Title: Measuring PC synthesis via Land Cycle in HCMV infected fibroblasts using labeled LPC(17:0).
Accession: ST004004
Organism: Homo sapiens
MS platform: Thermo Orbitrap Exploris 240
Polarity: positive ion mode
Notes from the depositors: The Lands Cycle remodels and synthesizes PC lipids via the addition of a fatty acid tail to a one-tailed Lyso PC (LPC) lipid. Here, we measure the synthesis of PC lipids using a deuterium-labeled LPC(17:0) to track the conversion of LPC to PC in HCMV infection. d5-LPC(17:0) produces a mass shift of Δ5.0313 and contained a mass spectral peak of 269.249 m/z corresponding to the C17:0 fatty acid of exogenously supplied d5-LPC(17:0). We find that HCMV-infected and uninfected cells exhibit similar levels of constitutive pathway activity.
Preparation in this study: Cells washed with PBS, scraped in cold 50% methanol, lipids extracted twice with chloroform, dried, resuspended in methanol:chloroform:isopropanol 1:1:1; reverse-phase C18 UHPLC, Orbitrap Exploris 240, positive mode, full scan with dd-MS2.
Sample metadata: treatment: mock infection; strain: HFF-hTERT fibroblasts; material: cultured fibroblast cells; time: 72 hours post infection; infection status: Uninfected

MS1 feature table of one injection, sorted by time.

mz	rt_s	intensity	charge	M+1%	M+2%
1064.3032	650	4.7e4	2	111	-
740.6763	651	1.3e5	1	54	23
888.8016	656	1.7e5	1	75	-
850.7859	656	1.6e5	1	76	23
766.6923	656	1.5e5	1	63	-
892.7388	656	1.4e5	1	60	-
976.8320	656	1.3e5	1	47	26
809.6640	656	5.8e4	-	-	-
804.7079	657	1.8e5	1	66	-
897.6943	657	4.4e4	1	63	-
771.6475	658	5.4e4	1	62	-
816.7075	660	8.0e4	1	84	-
810.6674	660	4.0e4	-	-	-
881.8327	662	6.5e4	-	-	-
792.7077	663	4.0e5	1	56	24
1351.3731	663	4.0e5	1	98	85
876.8015	663	3.7e5	1	81	25
797.6632	663	1.2e5	1	57	-
900.8015	663	1.0e5	1	52	-
862.7857	663	8.4e4	-	-	-
834.7544	663	4.4e4	-	-	-
1350.3721	663	2.6e5	-	-	-
797.7394	665	7.9e4	1	54	-
360.3237	665	4.0e4	-	-	-
843.7276	667	5.1e4	-	-	-
842.7234	668	7.4e4	-	-	-
926.8171	668	5.7e4	1	78	-
506.3114	668	4.2e4	-	-	-
780.7076	670	2.7e5	1	74	-
785.6633	670	8.7e4	1	74	-
823.7550	670	8.7e4	-	-	-
785.7388	670	8.0e4	-	-	-
869.8324	670	6.1e4	-	-	-
864.8015	670	2.1e5	1	73	-
825.6865	671	4.6e4	-	-	-
902.8170	672	3.2e5	1	75	-
869.7424	672	5.2e4	-	-	-
818.7234	672	3.5e5	1	77	28
914.8169	672	1.5e5	-	-	-
908.8530	672	4.2e4	-	-	-
823.6791	673	1.1e5	1	78	-
830.7233	673	1.6e5	1	83	-
899.7097	674	4.2e5	1	58	22
964.8341	674	1.6e5	1	57	-
915.8207	674	1.1e5	-	-	-
835.6790	674	5.5e4	1	66	-
921.7646	674	4.5e4	-	-	-
936.8029	675	8.3e4	1	67	-
915.6836	675	4.6e4	1	83	-
779.7470	675	3.9e4	-	-	-
782.7231	676	3.7e5	1	49	17
866.8169	676	2.1e5	1	53	19
787.6785	676	9.0e4	1	47	-
848.7692	676	6.7e4	-	-	-
816.7093	676	5.3e4	1	68	-
282.2791	676	4.2e4	-	-	-
699.6053	676	4.1e4	-	-	-
409.3830	676	4.1e4	-	-	-
811.6790	677	2.1e5	1	72	24
811.7552	677	2.1e5	1	41	-
852.8016	677	1.5e5	1	59	-
863.6911	677	1.2e5	1	72	-
212.2009	677	6.7e4	-	-	-
907.7291	677	5.4e4	-	-	-
778.7437	677	4.7e4	-	-	-
660.3529	677	4.5e4	-	-	-
950.7941	677	1.8e5	1	52	20
895.8477	677	1.1e5	1	62	-
922.7654	677	1.0e5	1	69	-
908.7326	677	6.9e4	-	-	-
885.6728	678	2.6e5	1	60	25
768.7077	678	1.8e5	1	53	18
773.6637	679	5.0e4	-	-	-
861.6948	680	4.6e4	1	79	-
1424.3908	680	2.1e5	1	125	-
868.7391	680	6.4e4	-	-	-
412.1885	680	4.4e4	-	-	-
856.7391	681	1.4e5	1	87	-
837.6946	683	2.3e5	1	72	27
799.7546	683	1.6e5	1	62	-
941.8360	683	1.4e5	-	-	-
883.8482	683	1.4e5	1	60	-
864.8020	683	1.4e5	1	68	-
921.8638	683	1.3e5	1	71	23
804.7103	683	5.9e4	-	-	-
467.2211	683	5.2e4	-	-	-
836.7696	683	5.0e4	-	-	-
1175.8302	683	4.2e4	2	114	-
769.6741	683	4.1e4	-	-	-
837.7705	684	1.9e5	1	52	-
799.6789	684	1.9e5	1	55	23
694.6500	684	5.0e4	1	38	-
532.3631	684	4.3e4	-	-	-
853.6684	685	4.4e4	-	-	-
844.7389	687	3.2e5	1	75	-
849.6948	687	1.4e5	1	57	-
934.8682	687	5.5e4	-	-	-
928.8325	687	3.0e5	1	78	-
875.7100	687	2.3e5	1	83	-
940.8313	687	2.1e5	-	-	-
912.8005	687	7.9e4	-	-	-
380.3524	687	4.6e4	-	-	-
830.7256	689	1.1e5	1	58	-
841.6681	689	6.0e4	1	86	-
349.2950	689	4.0e4	-	-	-
825.7699	689	4.1e5	1	69	17
909.8643	689	3.8e5	1	53	20
891.8207	689	3.0e5	-	-	-
862.7859	689	1.8e5	-	-	-
503.3560	689	8.2e4	-	-	-
969.8590	689	5.7e4	-	-	-
486.3020	689	4.6e4	-	-	-
462.2655	689	4.4e4	-	-	-
681.4837	689	4.4e4	-	-	-
461.3089	689	4.3e4	-	-	-
882.7545	690	1.3e5	1	86	-
428.1759	690	5.1e4	-	-	-
792.7592	690	4.8e4	-	-	-
887.7878	690	4.4e4	-	-	-
399.3376	690	4.3e4	-	-	-
554.3476	690	4.5e4	-	-	-
938.8168	691	3.9e5	1	60	-
923.7812	691	2.2e5	1	58	16
866.8178	691	2.1e5	1	51	28
952.8324	691	1.7e5	1	54	-
787.6787	691	6.1e4	1	53	-
787.7545	691	5.1e4	-	-	-
663.6116	691	4.0e4	-	-	-
917.6992	692	2.2e5	1	56	23
863.7869	692	2.0e5	-	-	-
969.7128	692	5.5e4	-	-	-
447.1560	692	5.0e4	-	-	-
449.2728	692	3.9e4	-	-	-
465.2676	692	4.0e4	-	-	-
485.3874	693	3.9e4	-	-	-
295.1904	693	3.9e4	-	-	-
863.7103	694	1.5e5	1	76	-
693.5584	694	9.0e4	1	68	-
925.8413	694	6.1e4	-	-	-
772.6966	694	1.4e5	1	70	-
688.6030	694	1.3e5	1	50	-
853.7930	695	7.3e4	-	-	-
924.8383	695	6.5e4	-	-	-
851.7860	697	4.2e5	1	61	-
935.8795	697	3.4e5	1	65	-
813.7702	697	2.7e5	1	63	23
878.8175	697	2.3e5	1	59	-
897.8632	697	2.3e5	1	62	25
1498.4099	697	1.9e5	1	133	-
888.8017	697	1.7e5	-	-	-
850.7851	697	9.8e4	-	-	-
948.8829	697	7.7e4	-	-	-
818.7253	697	7.1e4	1	73	-
764.6396	697	6.1e4	-	-	-
1004.8643	697	4.9e4	-	-	-
813.6947	697	2.5e5	1	59	23
856.7413	697	1.2e5	1	51	-
867.6841	697	8.6e4	1	75	32
751.5616	697	6.1e4	-	-	-
896.8510	697	4.5e4	-	-	-
543.4295	697	4.2e4	-	-	-
526.4311	697	4.1e4	-	-	-
921.7736	697	4.0e4	-	-	-
200.2009	697	4.0e4	-	-	-
507.3655	698	5.5e4	-	-	-
286.3014	698	4.4e4	-	-	-
643.5439	699	5.2e4	-	-	-
664.6026	699	1.6e5	1	37	-
748.6966	699	1.5e5	1	54	-
722.6812	699	5.2e4	-	-	-
920.7698	699	5.1e4	-	-	-
503.4135	699	5.0e4	-	-	-
574.3161	699	4.8e4	-	-	-
646.4732	699	4.2e4	-	-	-
492.4279	699	4.0e4	-	-	-
769.6738	699	4.0e4	-	-	-
669.5583	700	1.1e5	1	42	-
503.1074	701	4.3e4	-	-	-
844.7411	702	1.5e5	1	60	-
923.8798	702	4.1e5	1	66	26
841.7921	702	1.3e5	-	-	-
992.8642	702	6.4e4	-	-	-
512.2639	702	5.3e4	-	-	-
856.6879	702	5.0e4	-	-	-
880.7362	703	6.1e4	-	-	-
908.7698	704	9.6e4	1	71	-
913.7263	704	4.2e4	-	-	-
840.7891	704	2.8e5	-	-	-
429.1454	704	6.4e4	-	-	-
725.3657	704	4.9e4	-	-	-
796.7388	705	4.2e5	1	61	23
880.8329	705	3.7e5	1	74	28
889.8024	705	2.4e5	-	-	-
801.6950	705	1.0e5	1	66	-
993.8676	705	6.4e4	-	-	-
945.7124	705	5.1e4	-	-	-
517.2194	705	4.7e4	-	-	-
768.7079	705	4.1e4	-	-	-
914.8171	706	2.9e5	1	76	-
889.7257	706	2.5e5	1	75	-
893.6992	706	1.9e5	1	62	21
876.8029	706	1.4e5	-	-	-
946.7169	706	5.3e4	-	-	-
627.2339	706	4.3e4	-	-	-
974.8990	706	9.1e4	-	-	-
855.6828	706	6.6e4	-	-	-
551.3557	706	5.2e4	-	-	-
470.3685	706	4.9e4	-	-	-
538.1629	706	4.8e4	-	-	-
506.3109	706	4.4e4	-	-	-
619.5422	707	1.8e5	1	47	-
838.7827	707	7.7e4	-	-	-
735.5475	707	6.8e4	-	-	-
756.6656	707	6.8e4	-	-	-
736.6965	707	6.0e4	-	-	-
371.1013	707	5.7e4	-	-	-
570.4575	707	4.6e4	-	-	-
901.8375	707	4.3e4	-	-	-
587.4558	707	3.9e4	-	-	-
719.5737	708	3.5e5	1	67	14
765.5774	708	1.3e5	-	-	-
435.3218	708	7.6e4	-	-	-
565.5666	708	6.7e4	-	-	-
279.0933	708	5.6e4	-	-	-
965.7421	708	5.3e4	-	-	-
784.6966	708	1.1e5	1	53	-
488.3369	708	6.3e4	-	-	-
1048.8318	708	5.2e4	-	-	-
506.4203	708	4.9e4	-	-	-
465.2677	708	4.7e4	-	-	-
940.8325	709	4.2e5	-	-	-
911.8796	709	3.7e5	1	66	27
902.8181	709	2.1e5	-	-	-
893.8348	709	1.8e5	-	-	-
881.6993	709	8.6e4	1	83	-
897.8635	709	8.3e4	-	-	-
431.2429	709	6.2e4	-	-	-
563.4125	709	5.1e4	-	-	-
657.5591	709	4.2e4	-	-	-
864.8017	709	1.5e5	-	-	-
964.7390	709	8.5e4	-	-	-
335.2793	709	5.5e4	-	-	-
869.8334	709	4.8e4	-	-	-
919.7146	710	2.0e5	1	66	-
832.7413	710	1.3e5	1	49	-
843.6841	710	6.5e4	-	-	-
906.2591	710	6.4e4	-	-	-
489.4153	710	5.1e4	-	-	-
380.3523	710	4.7e4	-	-	-
701.2532	711	4.5e4	-	-	-
631.4819	711	4.1e4	-	-	-
868.7369	711	6.6e4	-	-	-
941.8359	712	3.2e5	-	-	-
926.8529	712	2.1e5	-	-	-
1573.4294	712	1.9e5	1	111	98
1572.4285	712	1.0e5	-	-	-
1027.9740	712	8.7e4	1	76	-
661.5319	712	6.2e4	-	-	-
971.7282	712	6.1e4	-	-	-
225.0429	712	4.7e4	-	-	-
439.4619	712	4.3e4	-	-	-
640.6028	713	4.2e5	1	44	-
962.8987	713	1.5e5	-	-	-
710.6810	713	1.4e5	1	37	-
550.2171	713	4.9e4	-	-	-
948.8363	713	4.5e4	1	82	-
646.4733	713	4.2e4	-	-	-
457.1364	713	4.1e4	-	-	-
503.4138	713	4.2e4	-	-	-
695.5737	714	3.9e5	1	51	-
910.7852	714	2.8e5	-	-	-
859.7600	714	2.1e5	-	-	-
760.6969	714	1.3e5	1	53	-
927.8565	714	1.3e5	-	-	-
732.6653	714	7.2e4	-	-	-
711.5472	714	5.5e4	-	-	-
733.6682	714	5.5e4	-	-	-
258.2702	714	5.2e4	-	-	-
994.8791	714	1.7e5	1	96	-
999.9108	714	5.6e4	-	-	-
928.7474	714	4.3e4	-	-	-
447.1559	715	5.2e4	-	-	-
509.4564	715	4.5e4	-	-	-
890.8173	716	4.0e5	-	-	-
858.7569	716	3.5e5	-	-	-
911.7895	716	2.0e5	-	-	-
915.7415	716	6.8e4	1	87	-
764.6393	716	4.1e4	-	-	-
720.4102	716	4.0e4	-	-	-
923.8792	716	2.0e5	-	-	-
1006.8793	716	1.6e5	1	78	-
988.9148	716	1.2e5	-	-	-
927.7422	716	7.5e4	-	-	-
874.7326	716	4.2e4	-	-	-
922.7856	717	2.2e5	1	76	-
869.6995	717	1.3e5	1	72	-
852.7949	717	8.2e4	-	-	-
661.5933	717	4.3e4	-	-	-
810.7544	718	4.3e5	1	55	21
895.8509	718	2.7e5	1	40	-
716.6343	718	2.0e5	1	44	-
815.7099	718	1.3e5	1	65	-
800.7281	718	1.3e5	1	57	-
815.7856	718	8.2e4	-	-	-
401.1839	718	4.3e4	-	-	-
894.8493	718	2.9e5	-	-	-
692.6338	718	1.1e5	1	47	-
684.5765	718	7.6e4	-	-	-
922.7191	718	5.3e4	-	-	-
506.3109	718	4.2e4	-	-	-
697.5891	719	1.1e5	1	45	-
776.7232	719	1.1e5	1	73	-
721.5892	719	9.4e4	-	-	-
891.7413	720	3.0e5	1	83	-
762.7123	720	1.7e5	1	56	19
965.9174	720	1.4e5	-	-	-
683.5737	720	1.3e5	-	-	-
708.6652	720	9.6e4	-	-	-
678.6183	720	9.5e4	1	56	-
687.5476	720	6.7e4	-	-	-
503.4137	720	5.6e4	-	-	-
748.6961	720	4.8e4	-	-	-
882.8290	720	4.8e4	-	-	-
882.7524	721	1.2e5	-	-	-
736.6969	721	1.1e5	1	73	-
209.2012	721	8.2e4	-	-	-
633.5580	721	7.8e4	-	-	-
420.3448	721	5.3e4	-	-	-
550.2170	721	4.6e4	-	-	-
884.7724	721	2.2e5	-	-	-
948.8013	721	8.2e4	1	78	-
482.4051	721	4.5e4	-	-	-
846.7563	722	1.5e5	1	65	-
947.7292	722	1.0e5	1	62	-
575.5031	722	5.6e4	-	-	-
1033.8980	722	4.3e4	-	-	-
925.8950	723	2.9e5	1	71	28
895.7152	723	2.4e5	1	75	28
703.5851	723	4.4e4	-	-	-
225.0429	723	4.2e4	-	-	-
720.4107	723	4.0e4	-	-	-
1020.8950	723	1.1e5	-	-	-
210.1207	723	5.6e4	-	-	-
979.8513	723	5.0e4	-	-	-
966.9214	723	4.5e4	-	-	-
841.7259	724	3.3e5	1	73	26
415.2115	724	4.8e4	-	-	-
924.8013	725	3.7e5	1	72	-
1008.8950	725	2.2e5	-	-	-
410.3477	725	6.1e4	-	-	-
546.3596	725	5.7e4	-	-	-
467.2210	725	5.1e4	-	-	-
929.7573	726	1.3e5	1	59	-
1646.4485	726	1.1e5	1	140	-
1021.8991	726	1.0e5	1	37	-
573.4399	726	5.7e4	-	-	-
490.3161	726	5.2e4	-	-	-
527.3196	726	5.1e4	-	-	-
526.4310	726	5.1e4	-	-	-
716.6342	726	4.9e4	-	-	-
439.4622	726	4.5e4	-	-	-
941.7578	726	5.5e4	-	-	-
637.5925	726	5.3e4	-	-	-
800.7271	726	5.2e4	-	-	-
430.2587	727	4.3e4	-	-	-
703.5848	727	4.1e4	-	-	-
937.8950	728	3.8e5	-	-	-
738.7125	728	3.1e5	1	63	-
654.6186	728	2.1e5	1	51	-
936.8009	728	1.5e5	1	74	-
929.8343	728	1.4e5	-	-	-
954.9201	728	1.2e5	-	-	-
661.4924	728	4.7e4	-	-	-
417.1438	728	4.6e4	-	-	-
904.8343	728	3.9e5	-	-	-
921.7312	728	2.7e5	1	61	27
1009.8985	728	2.1e5	-	-	-
697.5895	728	1.3e5	1	52	-
601.5223	728	1.2e5	-	-	-
762.2184	728	9.6e4	2	49	-
559.4935	728	6.7e4	-	-	-
223.0637	728	6.1e4	-	-	-
295.1903	728	6.1e4	-	-	-
465.2677	728	5.1e4	-	-	-
702.3999	728	5.0e4	-	-	-
883.7153	729	1.4e5	1	80	30
506.4202	729	6.1e4	-	-	-
974.7474	729	4.5e4	-	-	-
341.3051	730	5.7e4	-	-	-
412.1886	730	5.1e4	-	-	-
938.8988	730	2.6e5	-	-	-
917.7567	730	2.3e5	-	-	-
866.8147	730	2.1e5	-	-	-
1001.9262	730	1.9e5	1	70	-
692.6339	730	1.9e5	1	59	-
829.8009	730	1.2e5	1	58	-
777.7314	730	1.1e5	-	-	-
913.8941	730	8.3e4	1	59	-
935.7308	730	6.7e4	-	-	-
565.5665	730	5.8e4	-	-	-
